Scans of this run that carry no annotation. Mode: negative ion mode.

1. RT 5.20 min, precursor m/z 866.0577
{"msms": [[292.0031,11],[305.0222,18],[374.0045,14],[374.0371,18],[387.0153,11],[396.0262,18],[410.9794,11],[478.0289,57],[538.0223,14],[538.0419,14],[560.0344,100],[575.0037,18],[642.0284,42],[724.0381,18]]}

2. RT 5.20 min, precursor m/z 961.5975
{"msms": [[141.0167,13],[223.0167,8],[305.0198,45],[387.0263,73],[388.0305,18],[469.0272,100],[470.0350,35],[551.0262,73],[552.0327,35],[633.0381,62],[634.0320,45],[715.0337,22],[716.0448,21],[798.0388,9]]}

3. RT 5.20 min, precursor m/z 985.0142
{"msms": [[141.0167,5],[305.0247,9],[387.0263,13],[410.9851,7],[469.0242,10],[492.9889,10],[551.0262,6],[574.9902,29],[633.0347,6],[656.9971,63],[739.0002,100],[740.0013,6],[821.0022,61],[903.0056,13]]}

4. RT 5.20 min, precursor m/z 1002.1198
{"msms": [[141.0184,34],[223.0188,14],[305.0222,57],[387.0236,84],[469.0272,88],[551.0328,89],[552.0294,15],[633.0417,100],[634.0426,14],[715.0337,83],[716.0372,13],[797.0468,49],[879.0355,39],[961.0562,30]]}

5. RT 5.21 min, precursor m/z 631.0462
{"msms": [[141.0184,80],[164.9763,20],[220.9943,40],[246.9811,100],[384.9973,20],[466.9602,20]]}

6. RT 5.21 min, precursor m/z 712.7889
{"msms": [[141.0167,50],[301.0011,50],[302.9961,100],[303.0108,50],[303.0621,50],[384.9338,50],[385.0027,50],[467.0057,50],[548.9402,50]]}

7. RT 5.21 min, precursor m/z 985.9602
{"msms": [[410.9851,10],[492.9827,13],[493.9846,9],[574.9935,24],[575.9913,26],[656.9899,43],[657.9987,64],[738.9964,49],[740.0052,100],[741.0184,10],[821.0103,17],[821.9969,62],[823.0165,6],[904.0023,20]]}

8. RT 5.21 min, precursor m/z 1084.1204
{"msms": [[141.0167,24],[223.0167,12],[305.0198,45],[387.0236,77],[469.0272,84],[551.0295,83],[633.0311,100],[634.0320,14],[715.0375,90],[716.0410,13],[797.0428,88],[879.0480,65],[961.0475,52],[1043.0510,41]]}

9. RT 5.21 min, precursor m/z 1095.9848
{"msms": [[141.0150,20],[223.0230,30],[305.0222,71],[387.0236,84],[469.0242,95],[551.0295,100],[633.0276,87],[715.0450,50],[797.0388,34],[820.9821,24],[879.0189,16],[902.9929,28],[984.9918,28],[1067.0073,50]]}

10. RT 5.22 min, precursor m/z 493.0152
{"msms": [[59.0149,2],[59.0193,2],[141.0233,8],[246.9831,100],[247.9933,3],[328.9873,28],[329.9922,2]]}

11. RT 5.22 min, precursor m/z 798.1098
{"msms": [[141.0166,30],[142.0195,8],[223.0186,19],[224.0228,8],[305.0219,100],[306.0265,60],[387.0232,89],[388.0273,90],[389.0272,7],[410.9818,5],[469.0268,28],[470.0316,48],[551.0322,6],[552.0321,12]]}

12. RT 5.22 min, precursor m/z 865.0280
{"msms": [[141.0182,18],[305.0268,18],[328.9745,22],[329.0000,22],[373.0183,25],[387.0315,72],[388.0273,22],[410.9847,100],[455.0131,18],[469.0359,27],[492.9853,65],[537.0119,18],[574.9930,69],[657.0145,28]]}

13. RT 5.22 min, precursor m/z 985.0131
{"msms": [[410.9818,8],[492.9884,10],[574.9930,24],[656.9928,56],[657.9980,4],[738.9995,100],[740.0082,4],[820.9974,55],[822.0082,4],[903.0131,11]]}

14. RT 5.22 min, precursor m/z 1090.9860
{"msms": [[141.0149,7],[469.0176,7],[551.0355,7],[598.9477,7],[680.9456,17],[715.0443,10],[738.9842,7],[762.9379,40],[797.0460,10],[844.9561,72],[926.9506,100],[927.9691,13],[1008.9842,79],[1009.9485,10]]}

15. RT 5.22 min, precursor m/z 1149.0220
{"msms": [[574.9896,4],[657.0036,6],[738.9995,21],[821.0014,64],[822.0123,3],[903.0089,87],[904.0226,5],[985.0084,100],[986.0230,5],[1067.0109,22],[1067.9979,2],[1149.0123,5]]}

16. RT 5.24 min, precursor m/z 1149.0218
{"msms": [[574.9963,3],[656.9928,7],[738.9919,21],[821.0054,65],[822.0042,4],[903.0005,85],[904.0015,5],[985.0084,100],[986.0142,6],[1067.0063,22],[1149.0171,3]]}

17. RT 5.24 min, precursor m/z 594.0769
{"msms": [[102.0542,9],[141.0184,64],[143.0178,3],[184.0570,100],[223.0273,16],[224.0251,3],[266.0645,27],[304.9977,3],[305.0247,9],[305.0370,3],[307.0355,6],[348.0628,12],[430.0767,6]]}

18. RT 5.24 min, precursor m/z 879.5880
{"msms": [[141.0184,19],[223.0210,15],[305.0223,53],[306.0268,13],[387.0265,100],[388.0278,33],[469.0304,51],[470.0321,30],[551.0296,33],[552.0328,29],[633.0312,11],[634.0392,14],[715.0377,4],[716.0450,5]]}

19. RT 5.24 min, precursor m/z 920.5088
{"msms": [[141.0184,36],[223.0189,24],[305.0223,74],[306.0268,17],[387.0237,100],[388.0278,27],[469.0273,67],[470.0352,20],[551.0296,58],[552.0328,18],[633.0312,43],[634.0428,19],[715.0377,27],[716.0374,16]]}

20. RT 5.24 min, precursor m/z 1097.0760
{"msms": [[141.0151,52],[223.0168,26],[305.0223,86],[306.0367,16],[387.0265,98],[388.0250,15],[469.0304,100],[470.0321,14],[551.0263,80],[633.0348,57],[715.0339,47],[797.0430,26],[879.0566,23],[1043.0468,22]]}

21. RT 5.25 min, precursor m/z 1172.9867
{"msms": [[305.0125,5],[387.0209,18],[469.0060,5],[633.0454,7],[715.0301,7],[797.0430,7],[844.9449,23],[926.9560,46],[961.0390,5],[1008.9587,100],[1009.9408,5],[1090.9620,88],[1091.9788,7],[1172.9714,41]]}

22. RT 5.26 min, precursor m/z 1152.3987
{"msms": [[141.0201,45],[223.0189,31],[305.0198,82],[387.0237,100],[469.0273,85],[551.0329,94],[633.0348,85],[715.0452,81],[716.0525,18],[797.0350,59],[879.0483,54],[961.0433,43],[1043.0331,38],[1125.0441,32]]}

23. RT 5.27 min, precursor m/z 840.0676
{"msms": [[141.0151,76],[223.0168,35],[305.0223,100],[306.0269,29],[348.0707,83],[387.0237,93],[388.0278,28],[389.0249,29],[430.0622,84],[469.0213,46],[470.0352,26],[512.0640,78],[551.0231,33],[594.0787,40]]}

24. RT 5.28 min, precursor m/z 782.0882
{"msms": [[141.0168,44],[223.0169,51],[291.0053,70],[305.0225,93],[372.0589,55],[373.0109,70],[387.0267,100],[454.0283,10],[454.0672,50],[455.0198,56],[469.0367,25],[536.0300,15],[536.0593,16],[537.0259,16]]}

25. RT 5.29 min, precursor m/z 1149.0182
{"msms": [[574.9907,3],[656.9904,6],[739.0008,16],[821.0029,62],[822.0218,4],[903.0105,77],[904.0073,4],[985.0058,100],[986.0027,6],[1067.0128,25],[1149.0096,3]]}

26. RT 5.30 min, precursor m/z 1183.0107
{"msms": [[608.9802,6],[691.0046,13],[772.9973,11],[794.9581,14],[794.9819,10],[854.9982,39],[876.9669,17],[936.9855,14],[958.9976,100],[1018.9861,23],[1019.0310,16],[1040.9653,61],[1122.9812,79],[1123.9938,6]]}

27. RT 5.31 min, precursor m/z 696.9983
{"msms": [[124.0031,20],[141.0168,60],[141.0235,100],[187.0199,20],[288.0001,20],[305.0151,40],[305.0298,40],[328.9776,40],[328.9930,40],[368.9728,40],[410.9854,80],[450.9675,60],[450.9973,40],[680.9650,40]]}

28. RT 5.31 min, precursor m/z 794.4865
{"msms": [[220.9965,20],[305.0102,20],[328.9980,40],[384.9148,20],[466.0288,40],[466.9089,20],[466.9362,60],[466.9484,40],[548.9275,40],[548.9440,100],[548.9703,100],[630.9439,80],[712.9391,40],[712.9692,40]]}

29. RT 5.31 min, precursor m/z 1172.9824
{"msms": [[141.0101,3],[141.0202,4],[305.0200,3],[633.0386,7],[680.9504,3],[715.0229,3],[762.9625,7],[844.9616,22],[926.9607,48],[927.9706,4],[1008.9636,100],[1009.9770,7],[1090.9673,88],[1091.9700,5]]}

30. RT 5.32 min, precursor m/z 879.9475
{"msms": [[141.0167,14],[223.0188,12],[224.0209,4],[305.0247,45],[306.0268,18],[387.0264,100],[388.0305,67],[469.0303,57],[470.0320,57],[551.0295,38],[552.0360,58],[633.0347,12],[634.0356,24],[716.0486,6]]}

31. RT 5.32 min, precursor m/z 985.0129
{"msms": [[410.9823,8],[492.9920,9],[574.9969,23],[656.9971,56],[658.0059,3],[738.9965,100],[739.9976,5],[821.0022,58],[822.0091,3],[903.0056,14]]}

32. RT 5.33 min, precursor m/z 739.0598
{"msms": [[246.9833,4],[328.9825,32],[410.9851,100],[411.9913,3],[492.9858,23],[574.9936,11]]}

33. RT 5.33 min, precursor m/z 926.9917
{"msms": [[246.9811,5],[305.0247,5],[328.9876,37],[329.9849,5],[387.0208,10],[410.9823,100],[411.9884,6],[469.0334,5],[492.9827,23],[574.9868,9],[598.9552,18],[680.9573,49],[762.9620,50],[844.9529,25]]}

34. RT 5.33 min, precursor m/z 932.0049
{"msms": [[141.0167,79],[223.0188,56],[305.0173,100],[387.0264,97],[469.0212,75],[551.0229,41],[575.0070,10],[633.0382,19],[656.9827,23],[739.0041,42],[820.9982,60],[822.0010,10],[902.9887,66],[904.0235,14]]}

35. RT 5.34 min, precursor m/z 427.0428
{"msms": [[59.0151,19],[99.0112,3],[141.0169,100],[181.0064,3],[223.0212,2]]}

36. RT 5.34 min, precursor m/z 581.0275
{"msms": [[59.0151,3],[89.0212,7],[141.0169,100],[170.0429,3],[171.0283,89],[172.0331,7],[181.0102,3],[223.0191,14],[253.0288,20],[253.1227,3],[291.0126,3],[305.0226,3],[335.0277,10],[335.0483,7]]}

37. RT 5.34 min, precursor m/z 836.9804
{"msms": [[141.0169,46],[223.0233,20],[305.0177,89],[387.0213,100],[410.9884,24],[469.0278,95],[493.0051,22],[551.0235,61],[574.9874,33],[633.0495,37],[656.9834,10],[672.9697,8],[715.0383,23],[797.0358,14]]}

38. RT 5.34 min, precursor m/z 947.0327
{"msms": [[305.0201,38],[373.0110,28],[373.0273,17],[387.0157,84],[455.0170,100],[469.0308,88],[537.0065,49],[551.0532,29],[619.0219,65],[620.0117,17],[633.0353,67],[701.0139,30],[702.0150,17],[715.0195,24]]}

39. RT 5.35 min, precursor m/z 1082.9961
{"msms": [[305.0275,44],[387.0185,99],[469.0308,66],[551.0334,81],[633.0319,100],[715.0383,74],[738.9896,36],[797.0397,59],[820.9870,66],[836.9753,37],[879.0449,55],[903.0024,34],[961.0660,46],[1043.0341,33]]}

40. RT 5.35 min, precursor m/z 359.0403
{"msms": [[59.0129,67],[72.9946,33],[114.0185,33],[114.0576,67],[136.0030,67],[141.0119,33],[177.0190,33],[195.0443,100],[218.0051,67]]}

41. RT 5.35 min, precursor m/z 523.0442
{"msms": [[59.0107,8],[99.0056,3],[114.0516,3],[141.0169,100],[155.0016,6],[195.0345,11],[196.0601,11],[246.9836,6],[277.0443,80],[328.9880,6],[341.0315,6],[359.0353,8],[410.9799,6],[434.9397,6]]}

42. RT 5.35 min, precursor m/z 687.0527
{"msms": [[59.0118,12],[141.0185,74],[142.0181,9],[223.0170,9],[277.0419,32],[277.0630,9],[305.0177,20],[328.9880,9],[359.0406,100],[360.0691,16],[381.0158,9],[410.9827,16],[441.0416,33],[523.0513,9]]}

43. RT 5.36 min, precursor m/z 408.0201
{"msms": [[67.0280,8],[78.9581,8],[78.9656,8],[119.0665,8],[135.0690,15],[145.0398,23],[163.0492,38],[164.0555,8],[261.0280,8],[282.9930,15],[283.0190,100],[326.0204,78],[326.0407,8]]}

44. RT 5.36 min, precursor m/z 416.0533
{"msms": [[59.0161,75],[88.0402,75],[89.0252,50],[141.0169,100],[170.0484,75],[171.0228,100],[171.0356,25],[192.0573,25],[261.0212,25],[283.0001,50],[326.0027,50]]}

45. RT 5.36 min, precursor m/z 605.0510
{"msms": [[59.0107,6],[141.0202,24],[142.0131,6],[154.9946,6],[195.0286,6],[196.0483,6],[223.0086,6],[277.0396,100],[278.0438,12],[328.9752,12],[329.9750,12],[359.0433,52],[410.9827,18],[441.0475,12]]}

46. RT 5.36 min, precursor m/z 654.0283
{"msms": [[277.0326,6],[277.0490,4],[326.0128,23],[359.0540,4],[406.7323,4],[408.0170,100],[409.0224,4],[489.9927,4],[490.0176,9]]}

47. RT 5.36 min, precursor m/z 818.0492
{"msms": [[141.0135,11],[223.0149,11],[326.0103,5],[359.0060,5],[408.0085,73],[441.0446,5],[490.0082,100],[572.0330,90],[573.0416,11],[653.9651,11],[653.9867,22],[654.0262,63],[736.0017,11],[736.0436,11]]}

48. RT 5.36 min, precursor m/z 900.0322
{"msms": [[223.0170,8],[326.0154,8],[387.0130,8],[408.0113,39],[408.0312,16],[469.0278,8],[490.0207,84],[561.9786,8],[572.0060,39],[654.0226,100],[655.0184,16],[736.0360,42],[736.0742,16],[818.0104,16]]}

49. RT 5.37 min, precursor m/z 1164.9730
{"msms": [[141.0185,28],[305.0152,28],[387.0213,38],[469.0308,28],[633.0248,28],[657.0014,28],[715.0458,28],[797.0437,38],[821.0152,70],[879.0574,38],[902.9982,89],[984.9929,58],[1000.9816,100],[1066.9856,38]]}

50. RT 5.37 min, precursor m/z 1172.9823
{"msms": [[223.0128,5],[387.0240,8],[469.0217,5],[680.9543,5],[715.0120,5],[715.0458,8],[844.9293,10],[844.9497,15],[844.9824,10],[926.9568,41],[1008.9595,93],[1009.9730,8],[1090.9769,100],[1091.9797,13]]}

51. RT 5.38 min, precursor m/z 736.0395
{"msms": [[141.0169,3],[223.0149,2],[305.0226,2],[326.0128,6],[406.7351,3],[408.0227,100],[409.0110,3],[490.0176,52],[491.0072,2],[491.0228,2],[491.0352,6],[572.0195,11],[573.0281,2],[654.0082,2]]}

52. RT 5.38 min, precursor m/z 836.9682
{"msms": [[141.0152,33],[223.0191,22],[305.0250,98],[387.0295,100],[410.9913,79],[469.0308,60],[492.9894,61],[551.0334,49],[574.9908,67],[590.9666,17],[633.0353,44],[657.0050,46],[672.9807,23],[715.0345,22]]}

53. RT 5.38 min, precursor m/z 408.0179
{"msms": [[78.9544,4],[78.9631,9],[91.0290,4],[94.0255,4],[96.0005,4],[96.9666,4],[110.0315,9],[135.0560,4],[145.0365,9],[163.0546,22],[261.0327,13],[283.0121,100],[284.0105,9],[326.0206,73]]}

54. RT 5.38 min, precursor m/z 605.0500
{"msms": [[59.0172,14],[141.0136,54],[142.0199,7],[154.9912,7],[246.9815,100],[277.0444,57],[328.9881,95],[329.9828,14],[359.0541,39],[381.0324,14],[410.9857,14],[412.9965,14],[440.0597,14],[494.9978,14]]}

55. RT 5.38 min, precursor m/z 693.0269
{"msms": [[118.9715,38],[141.0186,29],[196.0406,10],[200.9660,10],[223.0150,19],[277.0514,19],[282.9695,38],[282.9837,19],[283.0215,19],[364.9786,100],[365.0269,29],[366.0585,29],[468.9428,19],[550.9512,19]]}

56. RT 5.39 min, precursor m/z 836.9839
{"msms": [[141.0186,27],[223.0192,27],[305.0301,31],[387.0270,97],[410.9857,100],[469.0310,38],[492.9959,44],[531.0645,22],[551.0139,40],[574.9944,88],[590.9532,22],[633.0356,22],[656.9873,45],[715.0311,22]]}

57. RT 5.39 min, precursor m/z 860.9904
{"msms": [[141.0203,96],[305.0227,51],[410.9801,34],[450.9679,34],[532.9897,85],[574.9574,34],[574.9844,51],[598.9424,34],[598.9664,34],[614.9665,85],[614.9909,68],[680.9437,34],[696.9871,100],[778.9867,68]]}

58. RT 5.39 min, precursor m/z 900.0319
{"msms": [[141.0153,36],[223.0171,36],[305.0276,54],[387.0159,18],[408.0144,54],[490.0147,100],[571.9963,36],[572.0198,72],[572.0467,54],[654.0302,89],[654.0624,54],[736.0097,54],[736.0402,72],[736.0669,36]]}

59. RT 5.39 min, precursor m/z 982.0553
{"msms": [[141.0169,18],[305.0129,12],[387.0298,24],[408.0257,12],[469.0371,18],[490.0023,24],[490.0365,18],[572.0231,30],[654.0266,100],[736.0479,65],[818.0228,47],[818.0831,18],[900.0158,30],[900.0411,32]]}

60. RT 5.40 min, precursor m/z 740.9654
{"msms": [[328.9830,35],[329.9828,7],[330.9868,24],[410.9829,96],[411.9805,43],[412.9936,100],[450.9769,13],[492.9679,12],[492.9866,22],[493.9979,17],[494.9915,45],[532.9832,12],[574.9911,9],[576.9943,24]]}

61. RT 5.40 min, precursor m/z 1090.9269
{"msms": [[141.0203,3],[680.9400,8],[762.9671,21],[844.9542,55],[845.9592,3],[926.9701,100],[927.9885,5],[1008.9779,71],[1009.9511,5]]}

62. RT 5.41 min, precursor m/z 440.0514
{"msms": [[59.0129,10],[99.0057,6],[110.9857,10],[121.0372,6],[141.0153,100],[142.0215,6],[151.0491,13],[163.0528,6],[194.0448,6],[223.0171,6],[246.9793,20],[255.0199,6],[315.0451,13],[328.9881,37]]}

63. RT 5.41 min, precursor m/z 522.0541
{"msms": [[59.0129,54],[141.0136,74],[142.0182,5],[223.0255,5],[225.0066,5],[246.9837,31],[315.0151,5],[315.0351,7],[328.9907,100],[329.9905,7],[358.0377,9],[410.9800,64],[411.9862,9],[492.9897,9]]}

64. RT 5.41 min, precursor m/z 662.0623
{"msms": [[141.0169,100],[170.0412,73],[171.0265,30],[223.0171,22],[252.0420,22],[253.0356,15],[305.0301,30],[328.9805,15],[328.9983,15],[334.0615,38],[335.0278,22],[410.9829,30],[416.0404,22],[416.0633,15]]}

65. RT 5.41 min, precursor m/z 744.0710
{"msms": [[59.0151,14],[141.0169,36],[170.0467,22],[171.0247,22],[171.0320,14],[223.0255,22],[252.0375,14],[305.0251,100],[334.0538,39],[387.0269,29],[416.0404,36],[417.0384,22],[498.0443,29],[712.9772,22]]}

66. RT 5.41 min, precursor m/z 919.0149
{"msms": [[305.0202,17],[387.0242,23],[410.9886,22],[469.0280,22],[492.9928,25],[551.0336,16],[574.9978,91],[633.0286,23],[656.9981,100],[672.9664,23],[715.0611,17],[738.9899,66],[739.9987,14],[754.9733,36]]}

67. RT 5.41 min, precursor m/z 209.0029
{"msms": [[45.0022,100],[59.0151,75]]}

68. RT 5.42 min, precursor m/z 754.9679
{"msms": [[141.0119,6],[305.0251,14],[305.0399,6],[328.9830,32],[345.0134,8],[387.0269,14],[410.9886,100],[426.9504,6],[448.0543,6],[449.0572,6],[469.0280,8],[492.9928,40],[574.9843,24],[590.9567,8]]}

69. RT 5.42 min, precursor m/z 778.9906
{"msms": [[59.0172,16],[141.0169,40],[305.0178,24],[328.9779,32],[328.9983,16],[368.9731,24],[410.9943,100],[450.9529,24],[450.9709,32],[492.9772,40],[532.9832,99],[574.9708,24],[598.9595,16],[614.9699,48]]}

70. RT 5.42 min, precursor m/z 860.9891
{"msms": [[141.0186,19],[223.0255,19],[305.0227,12],[328.9754,12],[387.0352,12],[410.9943,31],[450.9619,12],[532.9799,100],[574.9810,19],[614.9839,81],[696.9760,66],[697.0056,83],[778.9906,31],[779.0141,19]]}

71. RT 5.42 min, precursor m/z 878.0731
{"msms": [[141.0169,16],[223.0171,9],[305.0227,37],[387.0269,100],[469.0280,88],[551.0336,56],[633.0321,24],[715.0423,12]]}

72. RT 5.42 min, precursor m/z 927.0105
{"msms": [[141.0186,16],[223.0171,7],[305.0202,28],[387.0269,51],[469.0219,46],[551.0336,32],[598.9526,19],[633.0392,9],[680.9509,72],[681.9633,6],[762.9593,100],[763.9493,7],[844.9664,50],[845.9796,6]]}

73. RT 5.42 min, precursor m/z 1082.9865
{"msms": [[387.0242,21],[656.9873,21],[680.9619,27],[739.0052,69],[754.9656,21],[762.9709,21],[820.9954,100],[836.9513,51],[836.9960,71],[902.9901,43],[903.0281,76],[918.9574,69],[919.0000,26],[1000.9465,21]]}

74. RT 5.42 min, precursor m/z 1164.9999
{"msms": [[469.0341,22],[738.9899,37],[820.9914,37],[836.9635,22],[837.0001,37],[879.0494,22],[903.0027,77],[918.9531,29],[984.9668,22],[985.0418,72],[1000.9909,100],[1067.0273,22],[1082.9445,22],[1082.9814,76]]}

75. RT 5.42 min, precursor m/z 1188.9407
{"msms": [[141.0219,33],[223.0066,22],[305.0153,22],[387.0159,22],[387.0325,22],[844.9705,33],[926.9572,55],[926.9999,33],[1008.9868,84],[1024.9028,44],[1090.9728,100],[1106.9266,90],[1172.9537,44],[1188.9513,55]]}

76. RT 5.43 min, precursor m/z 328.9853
{"msms": [[59.0183,100],[141.0186,55],[164.9837,28],[246.9859,14],[246.9992,14]]}

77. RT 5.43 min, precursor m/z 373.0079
{"msms": [[44.9984,28],[59.0129,36],[91.0250,2],[99.0043,7],[127.0003,79],[141.0186,100],[162.9990,2]]}

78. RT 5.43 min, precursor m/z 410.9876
{"msms": [[59.0151,12],[141.0153,63],[164.9783,6],[246.9793,100]]}

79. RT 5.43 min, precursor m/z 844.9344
{"msms": [[59.0108,4],[141.0170,16],[246.9793,8],[328.9805,28],[387.0132,4],[410.9744,8],[434.9223,4],[434.9399,12],[516.9572,46],[598.9562,96],[599.9573,4],[680.9657,100],[762.9089,8],[762.9438,43]]}

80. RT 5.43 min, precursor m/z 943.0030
{"msms": [[141.0170,40],[387.0298,23],[450.9828,17],[598.9355,17],[614.9839,46],[615.0153,17],[656.9874,29],[680.9730,29],[696.9835,100],[762.9438,23],[778.9907,57],[844.9542,17],[860.9670,17],[861.0164,17]]}

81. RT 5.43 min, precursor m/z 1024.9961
{"msms": [[141.0136,20],[305.0203,20],[387.0325,30],[614.9874,40],[696.9835,40],[762.9516,30],[778.9318,20],[778.9946,75],[844.9460,73],[860.9422,30],[861.0206,100],[898.9707,20],[926.9701,30],[942.9659,40]]}

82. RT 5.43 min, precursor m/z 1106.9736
{"msms": [[141.0186,100],[223.0171,75],[305.0129,75],[305.0276,100],[387.0104,100],[469.0250,50],[844.9624,75],[860.9422,50],[860.9711,50],[926.9487,75],[942.9401,75],[1008.9958,75],[1024.9075,75],[1024.9524,75]]}

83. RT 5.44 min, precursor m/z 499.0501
{"msms": [[59.0162,8],[89.0252,18],[141.0153,100],[142.0249,5],[154.9929,5],[171.0284,65],[181.0122,5],[203.0490,3],[223.0150,3],[253.0334,5],[253.1452,8],[263.0138,3]]}

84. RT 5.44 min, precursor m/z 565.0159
{"msms": [[59.0151,3],[72.9934,10],[141.0153,100],[154.9999,40],[155.0279,7],[155.0384,3],[223.0192,10],[237.0036,10],[237.0339,3],[246.9727,3],[262.9956,3],[319.0005,10],[328.9856,7],[341.0369,7]]}

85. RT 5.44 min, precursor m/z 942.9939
{"msms": [[141.0153,31],[223.0255,14],[305.0154,26],[450.9828,14],[532.9767,17],[598.9527,14],[614.9839,56],[680.9473,36],[696.9946,100],[762.9516,31],[778.9828,54],[844.9583,23],[860.9216,14],[860.9670,22]]}

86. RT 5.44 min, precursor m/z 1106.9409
{"msms": [[141.0220,38],[762.9594,38],[844.9583,43],[844.9991,30],[860.9628,30],[860.9752,38],[926.9573,70],[926.9915,54],[942.9228,69],[942.9573,84],[942.9918,87],[943.0263,30],[1008.9734,52],[1024.9120,100]]}

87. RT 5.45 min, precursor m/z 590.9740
{"msms": [[59.0140,8],[141.0186,100],[223.0213,51],[246.9837,34],[263.0207,16],[263.0321,5],[284.0627,5],[305.0252,18],[328.9908,45],[329.0188,8],[329.9982,8],[345.0187,22],[345.0422,8],[410.9915,10]]}

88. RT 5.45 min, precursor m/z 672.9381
{"msms": [[141.0136,26],[223.0192,21],[246.9882,9],[263.0139,18],[305.0179,17],[328.9831,59],[345.0082,12],[366.0586,6],[387.0271,9],[387.0381,6],[410.9830,100],[426.9564,6],[449.0573,6],[492.9898,6]]}

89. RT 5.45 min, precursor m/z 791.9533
{"msms": [[59.0140,21],[141.0153,100],[142.0216,8],[223.0087,4],[223.0213,4],[299.0108,4],[305.0179,13],[328.9831,8],[381.0133,8],[382.0068,8],[434.9400,8],[516.9380,8],[598.9528,13],[786.9133,8]]}

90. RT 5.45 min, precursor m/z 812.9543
{"msms": [[141.0136,17],[223.0192,12],[305.0228,82],[320.9964,3],[387.0243,100],[388.0256,3],[403.0061,7],[469.0342,49],[485.0012,7],[485.0198,7],[551.0206,31],[566.9967,3],[633.0394,7]]}

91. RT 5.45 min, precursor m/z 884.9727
{"msms": [[59.0129,6],[141.0153,13],[223.0234,19],[305.0179,100],[321.1323,6],[387.0132,31],[469.0251,19],[484.9950,6],[551.0206,6],[638.9359,19],[638.9714,19],[720.9274,19],[720.9689,13],[802.9501,13]]}

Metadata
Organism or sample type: Homo sapiens
Acquired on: ABI Sciex 6600 TripleTOF
Preparation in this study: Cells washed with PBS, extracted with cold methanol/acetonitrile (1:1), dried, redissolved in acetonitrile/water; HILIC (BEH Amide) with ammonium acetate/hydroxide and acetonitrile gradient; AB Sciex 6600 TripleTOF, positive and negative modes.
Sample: genotype: circLARP2 knockout; material: Cultured cells; strain: PLC/PRF/5 (PLC) hepatocellular carcinoma cell line; chromatography: HILIC; ACQUITY UPLC BEH Amide (100 x 2.1mm,1.7um)
Study: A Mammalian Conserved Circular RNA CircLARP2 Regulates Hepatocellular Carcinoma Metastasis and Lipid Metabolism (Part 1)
